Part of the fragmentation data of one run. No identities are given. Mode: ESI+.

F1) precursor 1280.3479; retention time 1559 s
1247.3674=21.7;506.1591=25.9;505.1708=50.4;504.1383=39.1;503.1713=39.3;432.1322=24.6;431.2037=91.8;430.1208=76.7;429.0529=94.6;359.0291=17.8;358.1382=18.3;357.0666=71.5;356.0511=80.1;355.0964=100.0;343.0861=24.9;342.1759=23.2;341.1363=29.8;326.9978=22.3;282.9683=17.7;282.0503=27.5;281.0940=53.3;267.0471=19.9

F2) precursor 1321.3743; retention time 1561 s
1321.3860=38.0;1310.8229=82.0;1306.3879=100.0;1303.8260=53.5;1302.6624=25.5;1301.6289=24.3;1297.2152=36.9;1295.4010=45.8;1291.4021=11.8;1290.6063=74.7;1276.5939=78.5;1266.0422=59.6;1265.3816=66.1;1263.0779=52.6;1258.5548=23.8;1190.8485=16.7;1004.8383=18.5;965.1029=34.9;689.4451=52.2;643.0964=51.6

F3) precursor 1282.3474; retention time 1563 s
507.0417=17.4;506.0569=32.5;505.1767=38.7;504.0845=34.6;503.0052=19.6;433.0997=23.4;432.0690=45.4;431.1031=100.0;430.1634=51.5;429.1317=36.4;359.1317=33.4;358.0758=24.5;357.0758=92.9;356.0670=65.6;355.0866=55.9;344.0138=16.9;342.9635=25.6;342.0268=18.2;326.8951=17.2;284.0200=17.0;283.0558=19.7;281.1199=37.9

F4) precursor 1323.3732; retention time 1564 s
1306.7390=65.9;1304.9501=81.6;1303.5583=31.1;1298.3434=27.5;1292.6921=69.0;1286.9749=48.8;1282.2150=79.5;1280.3025=62.9;1274.4950=100.0;1272.9614=31.0;1270.0845=52.5;1268.9183=38.5;1268.0857=45.0;1266.9685=45.1;1263.2220=37.8;1235.1184=46.9;1166.0430=31.6;1087.0646=35.1;973.8716=34.8;904.4975=30.1;728.8676=30.4;505.2500=28.0

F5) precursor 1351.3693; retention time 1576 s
415.0398=17.2;400.9827=19.6;359.0290=32.8;356.0700=15.3;355.0695=65.8;344.9788=20.5;342.0173=21.7;341.0172=68.5;326.9645=15.6;299.0604=39.8;285.0090=27.8;282.0526=19.7;281.0508=79.4;266.9977=34.1;239.0945=11.9;225.0424=47.9;222.0848=15.1;221.0838=100.0;209.0117=13.3;207.0318=40.0;149.0447=53.5;147.0657=30.6

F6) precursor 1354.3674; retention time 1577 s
506.1840=22.5;505.1372=16.6;504.1845=35.0;503.1594=35.7;433.1208=10.8;432.1088=23.8;431.1485=74.4;430.0823=60.1;429.1785=90.2;359.1330=12.4;358.0033=15.0;357.0553=55.5;356.0537=56.4;355.0522=100.0;343.1273=23.1;342.0548=18.5;341.0390=35.4;327.0366=22.9;325.0189=20.1;283.0591=14.8;282.0916=15.7;281.0642=19.8

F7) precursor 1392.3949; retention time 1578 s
1378.3945=21.8;1376.6324=48.7;1376.0211=37.0;1368.4746=17.5;1365.0215=26.1;1356.4036=59.1;1352.6117=30.9;1337.7709=36.5;1332.4569=47.1;1329.4247=23.7;1326.3715=100.0;1324.7069=40.5

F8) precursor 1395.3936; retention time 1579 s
1382.3335=25.7;1381.5742=34.6;1376.1567=33.4;1373.3491=33.7;1366.5365=72.1;1361.2734=38.9;1359.5768=25.2;1358.2942=34.8;1354.2871=45.4;1349.9143=41.8;1341.5187=78.8;1336.7606=70.1;1335.8953=93.3;1300.6071=44.4;1164.1459=50.8;1144.2909=33.4;1065.8319=73.1;973.8634=100.0;802.5884=43.6;459.2087=63.1

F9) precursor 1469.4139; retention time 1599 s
1459.0247=28.0;1452.2056=43.1;1450.8964=43.4;1440.3694=44.3;1432.7708=14.5;1430.3723=24.5;1428.5190=15.5;1427.2351=18.0;1417.4751=13.8;1416.1433=50.8;1414.6573=47.4;1413.7831=100.0;1412.4872=26.9;1409.1500=12.5;1404.6437=19.0;1402.7334=44.0;1293.5619=29.4;1271.7605=23.8;1234.5369=11.5;1188.9785=29.7;900.7764=15.5;397.2770=21.2

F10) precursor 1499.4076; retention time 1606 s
400.9836=25.4;359.0287=37.9;356.0708=19.0;355.0700=56.1;342.0186=26.1;341.0179=64.6;326.9653=20.1;300.0605=13.9;299.0618=43.9;285.0093=35.0;283.0483=13.3;282.0518=28.2;281.0511=98.7;266.9995=34.0;239.0956=18.3;225.0430=65.9;222.0848=16.1;221.0843=100.0;209.0106=13.3;207.0324=48.7;149.0448=60.3;147.0655=44.2

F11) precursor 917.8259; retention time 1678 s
900.8143=100.0;899.8433=73.8;898.8568=24.8;882.7653=18.7;644.5862=15.3;643.5793=16.2;635.6439=17.9;634.6594=22.6;633.6326=17.8;630.5651=24.2;629.4946=18.9;620.6495=21.2;618.5463=32.1;617.5443=37.4;605.5806=15.9;604.6074=18.4;602.5268=32.5;601.4920=18.8;594.5366=21.5;593.5045=31.0;592.5863=31.5;579.5020=27.2

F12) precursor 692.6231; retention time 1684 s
675.6246=58.3;674.7568=4.9;662.7002=3.0;657.6584=2.0;634.4867=2.6;615.5485=2.4;549.3453=2.7;414.3175=6.7;372.0943=2.9;371.4489=49.0;370.3621=100.0;369.3219=52.2

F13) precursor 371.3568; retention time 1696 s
314.3189=28.5;300.3144=15.3;288.2937=62.6;287.3390=19.1;286.2958=19.6;274.3112=54.6;273.3107=18.9;272.2899=15.8;262.3080=15.2;261.2928=10.2;260.2907=71.2;259.3269=33.6;258.3061=63.4;246.2899=16.9;245.2812=15.5;244.2777=100.0;243.2577=49.0

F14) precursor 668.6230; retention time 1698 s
651.5396=12.7;650.5749=4.4;633.5390=2.2;417.0993=2.2;371.3155=81.4;370.3329=100.0;369.4058=32.7;259.1676=2.1

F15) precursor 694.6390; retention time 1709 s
677.5558=24.5;676.6257=11.5;634.5488=2.8;372.0840=4.3;371.2924=58.3;370.3240=100.0;369.2953=38.9;327.1988=68.9;326.2481=3.4;325.1261=7.0;203.2121=2.3

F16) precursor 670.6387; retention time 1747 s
661.3162=15.6;653.5231=78.3;652.6581=71.0;642.2650=9.6;640.4765=21.9;636.2128=10.9;635.5994=9.6;612.4343=45.8;611.4615=12.6;610.4319=12.5;555.4755=37.4;528.2404=9.1;508.5667=11.2;429.2687=9.7;397.4410=20.4;371.3265=67.0;370.0092=100.0;312.3146=12.4;309.1681=9.4;303.1533=64.5;301.2971=16.1;283.2555=21.5

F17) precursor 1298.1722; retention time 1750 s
1278.9631=100.0;1127.8927=53.7;1078.0901=52.2;907.4965=49.8;796.6462=47.9;772.2441=44.7;729.8814=52.7;496.3265=49.7;427.7312=50.2;418.3025=44.7;414.4761=44.1;387.2131=45.1;377.7095=40.5;330.8439=52.3;177.9433=49.4;144.1090=78.0;140.0100=49.3

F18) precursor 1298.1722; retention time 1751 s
1289.1056=20.3;1282.2050=36.2;1281.0978=100.0;1280.1504=69.9;1279.1559=59.0;1268.8651=22.5;1268.0302=40.4;1261.9873=40.8;1240.8064=25.8;1239.6943=26.8;1238.2065=22.3;1179.2972=16.5;1045.9523=16.1;1043.8926=35.7;963.7634=19.0;825.9929=16.5

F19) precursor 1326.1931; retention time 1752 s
1318.1842=20.8;1315.6201=14.4;1314.1251=31.7;1310.3279=15.0;1309.0497=38.6;1307.8439=79.8;1307.1815=17.5;1296.1165=100.0;1295.0579=43.7;1285.2076=37.4;1282.9275=15.3;1280.0171=19.9;1266.6116=20.1;1266.0106=22.2;1150.0173=17.5;1137.8705=16.3;1136.2202=15.3;1124.6385=17.2;1051.0258=13.5;992.1003=28.7;979.0434=15.4;954.8734=24.3

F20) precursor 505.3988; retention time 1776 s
496.8966=100.0;494.2700=9.0;488.1933=24.6;487.3205=68.2;486.4865=16.9;448.1577=11.2;447.1183=51.6;445.9301=13.2;445.0623=53.1;423.1279=14.5;420.8033=20.1;418.2835=8.3;392.7785=18.9;389.0396=21.2;387.0356=9.7;355.1636=8.2;341.0972=13.6;329.1224=15.9;280.3453=9.0;266.3208=9.6;253.0788=15.2;174.1531=11.7

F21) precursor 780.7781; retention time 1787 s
763.4863=17.8;762.5144=6.8;745.5797=4.3;721.5383=4.5;535.6030=8.6;521.6028=7.3;507.4808=78.6;493.5247=23.0;479.4496=100.0;465.4403=22.3;451.4212=99.1;437.4172=18.6;423.4277=86.0;409.4601=10.1;395.3969=66.0;381.2802=12.0;367.3146=75.8;353.2571=14.8;339.2931=59.6;325.3374=15.3;311.2950=35.4;297.2444=4.9

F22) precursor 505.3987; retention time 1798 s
497.8855=9.1;497.0459=100.0;488.5078=14.8;487.5563=53.7;486.8837=28.8;462.9082=14.9;448.1354=14.2;447.2042=25.1;446.4764=22.2;445.1945=33.3;437.0505=16.2;429.1742=15.8;421.0856=23.1;419.8968=35.4;388.9737=12.4;387.1584=11.1;360.0817=8.7;357.1353=12.8;329.2849=10.3;268.9661=12.3;255.2179=9.5;252.9658=10.9

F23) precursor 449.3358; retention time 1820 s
432.2418=12.9;431.2307=28.3;393.2372=13.2;390.9923=13.1;389.9870=6.0;389.1624=20.4;367.1222=8.0;364.9952=6.3;361.3475=5.3;309.2477=27.3;308.2502=32.7;307.1616=9.6;301.2440=5.7;292.9831=8.0;291.1479=100.0;290.1090=97.6;289.1791=50.7;149.0586=7.8;142.1082=72.0;141.0979=90.0;100.1132=15.0;85.1042=32.9

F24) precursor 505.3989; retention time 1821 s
496.9840=100.0;488.3658=16.8;487.4769=40.1;486.5321=10.0;463.1671=12.5;460.7198=11.7;449.3280=8.8;447.7831=8.1;447.1741=22.6;446.2328=10.9;445.2867=17.9;423.0645=11.1;420.9531=6.4;420.0841=15.5;393.2118=8.9;389.0287=9.8;387.1568=7.5;371.2762=7.2;348.9146=8.1;335.1525=6.1;329.2816=11.0;253.0294=11.1

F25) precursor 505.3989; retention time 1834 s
496.9921=100.0;489.0788=7.0;488.3722=34.2;487.4403=43.7;469.3733=6.2;463.1943=11.5;448.0638=12.6;447.1800=58.3;446.1685=17.1;445.1987=40.8;429.2197=6.2;423.2068=8.1;420.9411=7.6;419.8780=14.4;389.0516=10.2;388.1859=5.9;387.3476=9.6;385.9543=7.8;362.0946=8.7;329.3350=7.0;253.1040=9.4;211.0597=7.6

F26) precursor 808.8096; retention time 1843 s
791.7135=5.7;790.3585=7.2;749.6466=6.0;748.5466=3.3;535.5803=33.5;521.5143=13.3;507.5016=85.2;493.5521=25.6;479.4865=100.0;465.4568=12.6;451.4394=75.0;437.4879=7.6;423.3981=78.6;409.4637=5.7;395.3446=41.8;381.3528=7.3;368.0720=2.5;367.3349=59.7;353.4225=18.9;339.3328=51.6;325.3574=7.6;311.2652=18.6

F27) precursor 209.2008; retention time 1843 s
191.0652=91.9;182.1982=34.6;167.0177=57.9;153.1490=5.3;149.0247=100.0;139.1065=24.2;100.1011=8.0

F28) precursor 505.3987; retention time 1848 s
497.5265=22.3;496.9259=100.0;488.5245=32.2;487.4388=53.2;486.7779=10.3;463.0910=11.2;448.8519=9.8;448.0584=13.1;447.1045=40.7;445.2619=50.6;431.3849=10.4;423.1019=11.6;420.2427=10.1;419.4924=10.5;389.0960=11.4;387.4113=16.9;341.1912=9.4;329.3568=11.6;269.0854=11.8;253.0588=11.4;227.0997=9.2;193.1761=10.2

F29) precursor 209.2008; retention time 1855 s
191.0500=87.0;167.0607=48.6;153.1453=4.2;149.0037=100.0;139.1090=27.2;100.1390=10.5

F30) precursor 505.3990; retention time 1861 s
497.5535=41.8;496.8775=100.0;488.3814=22.8;487.3536=91.6;469.3568=13.7;463.0975=14.2;447.8755=23.1;447.1581=46.2;446.2022=17.7;445.2857=40.2;442.8125=11.4;420.8951=24.0;419.8503=26.4;390.0446=10.0;389.1308=15.8;388.0379=10.8;387.0532=19.8;371.1488=15.5;364.0753=10.9;329.3164=15.8;253.0506=12.5;174.1446=9.4

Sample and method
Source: Homo sapiens
Sample: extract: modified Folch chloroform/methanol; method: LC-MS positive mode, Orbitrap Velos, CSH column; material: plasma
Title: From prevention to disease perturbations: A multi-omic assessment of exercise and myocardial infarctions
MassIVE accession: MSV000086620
